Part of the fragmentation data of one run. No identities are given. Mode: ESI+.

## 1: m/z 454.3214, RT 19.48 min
mass/charge	I(rel)
337.2562	5
355.2676	100
356.2697	25
373.2784	13
401.2739	43
402.2761	10
454.3177	12

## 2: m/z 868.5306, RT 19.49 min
mass/charge	I(rel)
119.0860	30
120.0921	16
135.0865	4
281.1454	5
355.2653	7
415.2119	100
416.2188	99
417.2225	36
418.2314	6
432.2475	48
433.2451	48
434.2497	15
437.2041	16
454.3305	5
455.3289	6
464.3549	5

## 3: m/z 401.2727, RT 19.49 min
mass/charge	I(rel)
105.0665	7
319.2449	4
355.2679	100
356.2718	22
401.2748	12

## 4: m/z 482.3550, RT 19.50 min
mass/charge	I(rel)
96.0400	54
105.0687	34
107.0621	23
109.1016	42
110.0650	25
281.1345	39
282.1526	27
283.1765	33
286.1167	32
311.1594	24
322.1622	25
327.2440	30
341.0159	28
344.2214	31
344.9753	28
353.2432	24
355.2698	67
359.2578	28
364.3477	27
373.2766	36
401.1496	24
407.2579	32
413.3102	42
428.3062	70
435.2450	32
446.3150	26
467.3186	34
480.3061	100

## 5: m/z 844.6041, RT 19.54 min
mass/charge	I(rel)
314.1349	5
337.2474	7
355.2682	49
356.2761	30
357.2798	9
361.1259	5
373.2727	11
374.2879	6
401.2796	9
402.2636	6
408.3185	6
409.3018	11
410.3092	4
411.2348	5
413.2636	13
415.2163	8
454.3227	100
454.4778	9
455.3226	84
456.3271	15
459.2711	17
486.3357	7

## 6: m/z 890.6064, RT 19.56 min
mass/charge	I(rel)
270.2473	13
285.1854	12
313.2077	12
329.2267	13
355.2639	21
356.2576	22
357.2549	17
360.1457	21
389.1973	11
413.2678	39
437.1839	17
440.3109	11
454.3247	50
455.3132	43
456.1754	12
456.3454	18
457.3660	16
459.2835	100
460.2734	13
462.2318	14
479.2084	13
502.3013	15
503.2614	12
534.3107	16
565.3214	12
578.2039	13
585.3790	14
876.5105	18

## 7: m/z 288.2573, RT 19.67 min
mass/charge	I(rel)
88.0720	5
106.0885	100
107.0942	5
270.2440	16
288.2542	22

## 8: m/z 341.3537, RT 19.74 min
mass/charge	I(rel)
296.2953	75
297.2970	13
341.3566	100

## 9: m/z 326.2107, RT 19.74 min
mass/charge	I(rel)
95.0841	13
105.0674	35
107.0850	14
109.0786	21
111.1074	15
113.0594	14
117.0499	12
121.0337	13
193.0539	15
271.2549	12
273.1908	23
274.2009	16
275.1938	33
280.1415	17
291.1985	73
292.2005	33
293.2065	100
293.3185	15
296.3054	43
297.2897	20
298.1297	16
299.1497	13
307.2221	14
308.2588	17
309.2180	32
310.3301	13
311.1993	21
324.2795	23

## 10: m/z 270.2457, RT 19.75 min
mass/charge	I(rel)
96.0568	75
102.1376	90
105.0662	40
106.1296	100
121.1015	52
131.0842	62
157.0421	25
244.1572	23
268.1428	96
268.2374	56

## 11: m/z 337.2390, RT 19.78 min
mass/charge	I(rel)
100.0750	4
107.0775	5
122.0622	5
275.1974	10
294.2279	4
296.2992	4
296.7182	4
299.1909	6
303.1804	12
306.0809	4
317.2034	7
319.2192	7
320.2480	19
321.2651	10
335.2227	100

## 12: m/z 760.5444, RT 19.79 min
mass/charge	I(rel)
288.2554	6
310.2377	6
335.2099	5
337.2412	4
413.2682	26
414.2765	8
471.3066	6
473.2938	100
474.2953	35

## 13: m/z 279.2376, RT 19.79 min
mass/charge	I(rel)
91.0511	13
95.0158	22
96.0842	58
106.0496	40
107.0615	83
109.1286	75
110.0738	67
117.0994	50
121.1068	80
130.0907	75
131.0798	53
133.1091	48
135.1192	100
259.2236	52
259.7643	27
265.1779	57
277.0767	27
277.2148	88

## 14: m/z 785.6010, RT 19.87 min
mass/charge	I(rel)
339.2715	5
357.2834	100
358.2869	43
359.2885	6
375.2940	18
376.2949	7

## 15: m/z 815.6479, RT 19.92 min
mass/charge	I(rel)
266.1292	9
294.1149	4
351.3155	11
352.3099	9
355.2770	4
357.2839	8
369.3172	72
370.3215	37
371.3232	7
387.3313	100
388.3332	72
389.3373	10
405.3438	11
406.3292	5
425.2261	21
426.2303	7

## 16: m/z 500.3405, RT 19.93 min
mass/charge	I(rel)
110.0622	100
111.0628	6
401.2288	10
446.3033	8
464.3219	13
465.3164	7
482.3312	34
483.3301	13
500.3469	96

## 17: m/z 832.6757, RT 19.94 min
mass/charge	I(rel)
351.3058	12
352.3080	5
369.3201	85
370.3200	53
371.3309	8
387.3309	60
388.3342	45
389.3414	8
405.3319	7
406.3369	9
423.3465	4
440.3788	100
441.2394	4
441.3832	69
442.3788	14
443.3749	5

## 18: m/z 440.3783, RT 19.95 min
mass/charge	I(rel)
105.0688	7
351.3101	13
352.2957	6
369.3163	100
370.3175	25
387.3300	52
388.3303	9

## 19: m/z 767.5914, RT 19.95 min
mass/charge	I(rel)
109.1003	6
277.1934	5
280.1566	10
319.2483	14
325.1587	6
326.1565	10
327.2268	11
331.2062	9
335.2127	9
337.2473	11
339.2288	9
347.1483	19
348.1301	13
355.2630	24
357.2792	100
358.2928	28
359.2666	6
373.2557	5
374.1683	7
374.2426	9
375.2608	12
376.2826	14
377.2092	10
440.3675	10
445.3306	20
446.3215	9
460.2393	5
765.4203	14

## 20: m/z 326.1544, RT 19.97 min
mass/charge	I(rel)
140.0548	6
167.0667	7
273.1863	4
280.1470	100
281.1495	22
291.1972	25
292.2052	5
293.2130	19
326.1524	45

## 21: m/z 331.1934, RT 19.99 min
mass/charge	I(rel)
91.0487	10
93.0675	6
95.0794	7
97.0960	5
105.0672	24
106.0701	6
107.0948	14
108.0539	5
109.0948	17
119.0822	5
132.0819	6
259.2094	5
268.2969	5
276.1978	7
277.2159	88
278.2281	19
281.1472	8
293.2151	16
294.2148	100
295.2239	62
296.2300	8
311.2050	14
312.2054	8
313.2211	28
314.2239	11
315.2021	6
329.1872	7
331.1958	99

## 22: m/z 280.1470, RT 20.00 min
mass/charge	I(rel)
95.0879	63
100.0779	79
105.0068	11
105.0790	14
106.0695	23
117.0855	100
136.0524	84
145.0888	68
148.9115	27
163.0761	20
261.1916	61
262.8943	36
263.2081	66
264.2455	68
275.1512	37
278.0799	61

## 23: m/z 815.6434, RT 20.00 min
mass/charge	I(rel)
280.1460	91
281.1507	23
326.1487	82
327.1645	15
333.2096	21
351.3015	26
352.3124	17
355.2619	31
358.2792	17
369.3185	83
370.3095	26
371.3211	25
373.2722	19
387.3345	100
388.3312	76
405.3376	24
407.3344	23
414.2973	15
424.3312	20
425.2311	65
426.3038	37
427.2582	19
471.2168	17
491.4046	15
503.2901	16
504.2488	26
506.2597	16
507.2896	25

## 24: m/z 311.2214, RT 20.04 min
mass/charge	I(rel)
95.0454	9
105.0711	10
275.2021	24
276.1981	6
291.1979	5
293.2143	100
294.2100	25
295.2050	7

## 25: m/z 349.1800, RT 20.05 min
mass/charge	I(rel)
91.0544	41
105.0731	55
109.0268	33
117.0656	38
261.0817	46
267.2625	31
268.2025	31
270.2182	39
275.1109	43
276.1815	39
287.1707	39
289.2309	51
291.1235	61
292.2360	31
302.1074	34
304.1693	34
313.1863	32
314.2161	32
315.1828	45
315.2631	36
322.2569	33
323.1303	32
329.2695	34
331.2238	100
332.2054	32
333.1856	37
334.1141	32
347.2423	76

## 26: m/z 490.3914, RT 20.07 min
mass/charge	I(rel)
107.0872	5
337.2519	5
436.3626	100
437.3636	33
438.3681	7
454.3705	24
455.3662	9
456.3566	15
457.3591	4
472.3927	13
473.3669	4
490.3963	10

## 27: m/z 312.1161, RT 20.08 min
mass/charge	I(rel)
95.0581	2
97.0624	1
101.0561	2
105.0796	2
107.0573	1
109.0995	1
111.0565	1
115.0591	1
118.0682	1
119.0900	1
135.1269	1
140.0532	12
141.0579	1
166.0361	1
167.0723	5
182.0729	1
213.0513	1
217.0139	1
263.0569	1
275.2072	4
277.2145	2
285.1494	1
288.1554	1
293.2167	15
294.2172	3
295.2115	4
310.2218	2
312.1158	100

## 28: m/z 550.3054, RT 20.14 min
mass/charge	I(rel)
272.1348	20
273.1368	20
274.1410	4
299.1587	5
305.1257	6
313.1674	12
314.1704	5
315.1914	28
316.1949	9
321.1064	64
322.1099	12
323.1021	6
329.1990	7
330.2091	12
331.1469	6
346.1531	14
347.1607	6
361.1754	100
362.1744	26
363.1697	5
377.1714	28
378.1805	6
379.1553	4
429.2615	6
515.3223	6
548.3629	7
550.3000	38

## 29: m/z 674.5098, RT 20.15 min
mass/charge	I(rel)
107.0893	10
291.2129	50
331.1960	24
333.1872	10
335.2282	28
336.2191	22
337.2293	9
349.2683	10
357.1904	8
359.2201	7
360.2339	16
361.2227	13
362.2430	9
363.1881	13
365.2273	43
367.2418	13
369.1873	18
407.2894	14
409.2379	8
442.2117	10
463.2769	7
465.3486	18
483.3546	12
561.3349	12
657.4793	31
658.4898	29
672.3443	13
674.5011	100

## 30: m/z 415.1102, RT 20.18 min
mass/charge	I(rel)
95.0829	8
96.0977	10
107.0800	10
108.0443	16
109.0067	7
119.0893	16
259.1595	10
271.1896	9
273.1367	10
280.0602	8
281.0700	8
296.2995	100
297.2978	29
303.1813	7
312.0807	16
322.1419	7
323.0601	11
334.1619	7
339.0942	11
356.1572	8
361.1962	13
381.1239	11
382.1970	8
383.0677	14
397.3158	26
398.2281	10
399.1826	8
413.3321	23

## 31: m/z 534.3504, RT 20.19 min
mass/charge	I(rel)
109.0324	4
353.2477	6
354.2579	10
355.2581	7
365.3202	5
383.3368	17
384.3407	7
401.3456	35
402.3450	11
454.3940	11
463.2932	100
464.2954	28
465.2903	12
481.3029	55
482.3105	19
483.3135	5
532.3000	5

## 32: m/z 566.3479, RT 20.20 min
mass/charge	I(rel)
174.1387	3
284.1301	3
287.1403	7
314.1559	3
329.2067	8
330.1910	5
331.1984	3
335.1224	10
337.1204	4
338.1146	3
344.2187	3
347.1592	3
349.1927	3
376.1839	3
377.1902	3
383.2906	4
391.2019	5
392.1945	3
404.1879	3
437.1937	19
438.2003	4
439.2155	6
508.2106	10
509.2434	5
563.3741	7
564.2739	6
564.4006	3
566.3429	100

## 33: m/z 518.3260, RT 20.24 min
mass/charge	I(rel)
105.0673	4
109.0264	9
110.0305	2
271.2018	2
300.1596	2
313.1773	3
314.1714	2
315.1842	12
316.1966	5
321.2094	4
335.2229	5
346.1476	4
347.1606	16
348.1586	2
353.2513	12
354.2583	20
355.2650	6
362.1817	4
371.2823	2
427.2662	2
446.2623	3
463.2879	47
464.2985	16
465.2942	3
481.2973	7
482.2884	5
516.2549	3
518.3251	100

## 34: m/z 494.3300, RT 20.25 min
mass/charge	I(rel)
91.0474	5
104.1088	37
105.0631	6
107.0816	4
287.1583	6
293.2169	5
295.2288	4
312.1554	5
315.1989	7
319.1872	12
326.1620	4
331.2112	10
333.2640	5
368.1377	5
369.2542	5
379.3001	4
414.3078	7
415.2672	6
417.2502	5
421.3331	5
422.1798	5
441.3195	6
456.3111	5
458.2586	5
476.3233	13
477.3180	6
492.3041	12
494.3253	100

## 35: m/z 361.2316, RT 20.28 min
mass/charge	I(rel)
91.0527	7
105.0723	5
106.0669	22
117.0598	28
118.0654	97
119.0794	4
120.0796	7
130.0670	18
131.0754	15
132.0824	100
133.0850	11
144.0829	24
145.0905	28
146.1005	7
158.1001	9
159.1046	17
174.1332	45
175.1385	6
345.2262	6

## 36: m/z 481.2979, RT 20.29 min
mass/charge	I(rel)
109.0335	29
278.0838	28
293.2156	28
294.1101	33
299.0603	42
310.1428	30
321.1491	59
333.1048	28
335.2145	31
341.1696	39
348.2252	43
354.2509	84
355.2645	55
357.0457	28
359.0330	34
362.2467	32
367.1701	32
383.2578	47
384.2037	35
401.2263	32
427.3223	28
428.2355	35
434.2273	32
435.2491	35
463.2717	100
466.2827	40
479.2761	72
479.4447	29

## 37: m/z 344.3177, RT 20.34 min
mass/charge	I(rel)
94.0660	2
99.0765	2
105.0843	4
106.0949	14
145.1327	3
253.1595	3
263.1927	2
265.2049	6
275.1930	4
281.2171	3
283.2626	52
284.2656	25
287.2605	2
291.1998	3
293.2129	8
295.2118	2
296.1288	3
298.3215	3
310.2598	3
311.2262	3
314.2028	3
326.2050	3
327.2310	2
329.2248	2
331.1870	3
332.1877	3
342.3336	13
344.3219	100

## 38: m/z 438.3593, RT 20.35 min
mass/charge	I(rel)
337.2556	9
369.2830	100
370.2838	14
387.2888	42
388.2986	4

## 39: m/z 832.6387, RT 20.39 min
mass/charge	I(rel)
319.2422	6
337.2531	8
338.2635	6
369.2819	93
370.2856	57
371.2850	8
387.2950	53
388.2947	33
405.3060	17
406.3076	13
423.3109	12
424.3107	7
439.3618	5
440.3439	100
441.3467	67
442.3451	9
816.6129	7

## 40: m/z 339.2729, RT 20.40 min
mass/charge	I(rel)
96.0383	6
99.0695	6
105.0651	7
107.0880	6
119.0820	6
134.1056	11
168.0644	7
227.1930	7
261.2324	6
274.1383	9
275.1932	17
276.1961	8
279.0796	6
287.2050	6
296.2892	12
297.2310	11
303.2244	7
305.2091	11
306.2509	7
313.1615	6
320.2657	20
321.2554	100
321.3728	14
322.2672	37
323.1886	7
324.1358	6
326.1518	6
337.2270	7

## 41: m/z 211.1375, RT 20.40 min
mass/charge	I(rel)
91.0485	17
98.0602	100
102.0466	33
103.0522	26
111.0352	28
115.0566	93
116.0451	23
123.0905	21
132.1714	7
140.0501	14
193.8692	10

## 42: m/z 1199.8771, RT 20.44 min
mass/charge	I(rel)
357.2833	10
358.2856	4
415.2875	100
416.2895	27
456.3123	11
785.5980	6
786.6052	5
807.5835	65
808.5859	35
809.5901	9

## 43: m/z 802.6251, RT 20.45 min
mass/charge	I(rel)
339.2782	4
357.2813	100
358.2841	40
359.2933	8
375.2938	20
376.3002	10
410.3336	51
411.3344	25
415.2885	11
785.5978	6
786.6049	12

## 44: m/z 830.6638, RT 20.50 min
mass/charge	I(rel)
337.2652	6
369.2832	44
370.2877	11
387.2923	29
388.3023	5
405.3043	12
423.3123	9
438.3601	100
439.3678	65
440.3447	67
441.3317	18

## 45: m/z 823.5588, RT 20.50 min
mass/charge	I(rel)
283.2608	5
381.3176	6
402.3620	10
431.2636	100
432.2670	46
433.2613	26
434.2505	8

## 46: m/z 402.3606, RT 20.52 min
mass/charge	I(rel)
283.2649	100
284.2664	24
402.3629	87

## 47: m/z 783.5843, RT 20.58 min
mass/charge	I(rel)
339.2694	6
355.2671	6
357.2822	100
358.2859	20
373.2749	10
374.2768	5
375.2906	20
376.2964	5

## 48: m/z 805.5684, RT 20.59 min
mass/charge	I(rel)
413.2714	100
414.2759	58
415.2857	40
416.2835	10

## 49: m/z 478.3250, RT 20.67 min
mass/charge	I(rel)
285.1373	4
329.1996	2
390.2007	9
391.2047	3
405.2242	9
406.2306	3
420.2582	3
434.2642	38
435.2686	12
436.2673	2
448.2836	3
449.2861	3
478.3274	100

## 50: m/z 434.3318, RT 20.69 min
mass/charge	I(rel)
105.0688	5
107.0889	9
274.1531	4
323.2777	29
324.2721	9
341.2837	42
342.2881	11
383.3136	7
416.3209	100
417.3198	37
418.2696	4

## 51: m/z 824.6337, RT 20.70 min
mass/charge	I(rel)
109.1033	6
293.2206	5
323.2741	18
326.1525	8
339.2483	8
341.2846	10
342.2820	7
354.2501	5
363.3242	12
373.2624	5
381.3087	7
393.2555	6
401.2786	5
407.2497	6
412.0702	5
416.3211	100
417.3246	46
418.3304	6
434.3372	67
435.3386	24
436.3579	6
438.3614	6
440.2541	5
450.2755	5
487.2043	8
511.2899	11
517.1965	6
794.4895	5

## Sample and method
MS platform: micrOTOF-Q II
Study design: Marine bacterial isolates were grown in A1 liquid medium and extracted with ethyl acetate for molecular networking. The runs cover different isolates plus a medium control.
Preparation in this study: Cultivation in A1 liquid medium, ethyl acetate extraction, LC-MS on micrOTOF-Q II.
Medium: A1 liquid medium
Extract: ethyl acetate
Material: culture extract
Run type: medium control
Study: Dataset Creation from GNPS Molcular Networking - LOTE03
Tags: Marine, Bacteria
